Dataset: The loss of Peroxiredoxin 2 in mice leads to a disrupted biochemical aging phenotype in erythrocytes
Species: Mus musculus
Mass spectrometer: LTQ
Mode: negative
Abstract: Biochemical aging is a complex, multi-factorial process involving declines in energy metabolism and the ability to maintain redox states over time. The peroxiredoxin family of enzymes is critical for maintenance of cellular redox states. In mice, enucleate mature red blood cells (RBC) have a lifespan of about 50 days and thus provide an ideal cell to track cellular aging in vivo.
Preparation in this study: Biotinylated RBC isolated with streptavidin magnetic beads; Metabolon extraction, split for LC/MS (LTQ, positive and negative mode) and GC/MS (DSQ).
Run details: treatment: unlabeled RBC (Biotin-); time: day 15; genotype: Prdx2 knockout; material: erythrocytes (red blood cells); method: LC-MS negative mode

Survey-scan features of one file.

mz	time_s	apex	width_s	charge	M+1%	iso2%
601.5	308	1.3e3	5	-	-	-
526.4	308	1.3e3	4	-	-	-
712.3	309	6.9e3	2	-	-	-
375.9	309	5.9e3	3	-	-	-
412.5	309	3.6e3	3	-	-	-
273.3	309	3.2e3	5	-	-	-
462.3	309	2.1e3	5	-	-	-
540.3	309	1.5e3	3	-	-	-
622.6	309	1.2e3	7	-	-	-
546.4	309	1.2e3	6	-	-	-
541.4	309	1.0e3	3	-	-	-
390.0	309	5.4e3	3	-	-	-
762.7	309	3.8e3	2	-	-	-
765.4	309	2.8e3	2	-	-	-
416.9	309	2.6e3	3	-	-	-
779.2	309	2.4e3	10	-	-	-
391.1	309	2.3e3	3	-	-	-
883.8	309	1.5e3	3	-	-	-
725.5	309	1.2e3	3	-	-	-
370.5	310	6.2e3	12	-	-	-
364.1	310	4.8e3	5	-	-	-
197.2	310	3.9e3	3	-	-	-
875.2	310	3.2e3	4	-	-	-
382.7	310	2.7e3	4	-	-	-
393.0	310	2.6e3	9	-	-	-
434.2	310	2.4e3	4	-	-	-
432.3	310	1.9e3	3	-	-	-
582.2	310	1.9e3	6	-	-	-
450.2	310	1.9e3	5	-	-	-
775.5	310	1.7e3	4	-	-	-
604.2	310	1.5e3	6	-	-	-
888.8	310	1.3e3	3	-	-	-
490.5	310	1.1e3	5	-	-	-
602.2	310	4.7e3	3	1	41	-
871.4	310	2.7e3	4	-	-	-
387.4	310	2.1e3	8	-	-	-
419.2	310	1.7e3	10	-	-	-
690.6	310	1.7e3	5	-	-	-
410.3	310	1.6e3	3	-	-	-
478.2	310	1.5e3	5	-	-	-
734.4	310	1.5e3	6	-	-	-
531.4	310	1.2e3	3	-	-	-
266.4	310	1.2e4	2	-	-	-
291.2	310	7.9e3	3	-	-	-
141.1	310	4.7e3	17	-	-	-
656.2	310	3.9e3	2	-	-	-
443.3	310	3.4e3	4	-	-	-
433.2	310	2.1e3	4	-	-	-
507.1	310	2.0e3	2	-	-	-
557.6	310	1.5e3	5	-	-	-
500.5	310	1.1e3	3	-	-	-
295.3	311	1.2e4	8	-	-	-
378.2	311	1.1e4	2	-	-	-
342.3	311	4.5e3	3	-	-	-
880.8	311	3.9e3	3	-	-	-
142.3	311	2.1e3	5	-	-	-
451.3	311	1.7e3	8	-	-	-
634.1	311	1.7e3	3	-	-	-
110.2	311	1.7e3	7	-	-	-
530.5	311	1.5e3	3	-	-	-
316.7	311	1.1e4	4	-	-	-
756.2	311	6.1e3	2	-	-	-
843.4	311	6.1e3	4	-	-	-
835.2	311	4.9e3	8	-	-	-
373.0	311	4.5e3	7	-	-	-
111.3	311	4.1e3	3	-	-	-
334.7	311	3.9e3	4	-	-	-
288.2	311	3.4e3	2	-	-	-
435.2	311	1.4e3	10	-	-	-
733.6	311	1.2e3	7	-	-	-
928.8	311	1.2e3	5	-	-	-
305.2	312	7.7e3	3	-	-	-
355.3	312	6.4e3	4	-	-	-
748.3	312	4.0e3	6	-	-	-
584.2	312	3.7e3	3	-	-	-
560.3	312	3.4e3	4	1	45	-
430.3	312	3.1e3	9	-	-	-
231.1	312	2.8e3	12	-	-	-
886.2	312	2.2e3	5	-	-	-
204.1	312	1.9e3	14	-	-	-
876.5	312	1.4e3	3	-	-	-
422.6	312	1.3e3	7	-	-	-
118.2	312	3.2e3	4	-	-	-
850.1	312	3.0e3	6	-	-	-
306.3	312	2.8e3	6	-	-	-
806.4	312	2.2e3	4	-	-	-
479.3	312	1.7e3	2	-	-	-
404.2	313	8.0e3	2	-	-	-
223.3	313	7.4e3	2	-	-	-
221.4	313	7.4e3	2	-	-	-
398.3	313	6.0e3	9	-	-	-
881.8	313	5.6e3	4	-	-	-
833.2	313	4.3e3	6	-	-	-
384.6	313	4.2e3	3	-	-	-
791.1	313	3.6e3	3	-	-	-
740.3	313	3.5e3	3	1	61	-
388.4	313	2.1e3	5	-	-	-
394.7	313	2.0e3	8	-	-	-
774.8	313	2.0e3	2	-	-	-
679.4	313	1.9e3	4	-	-	-
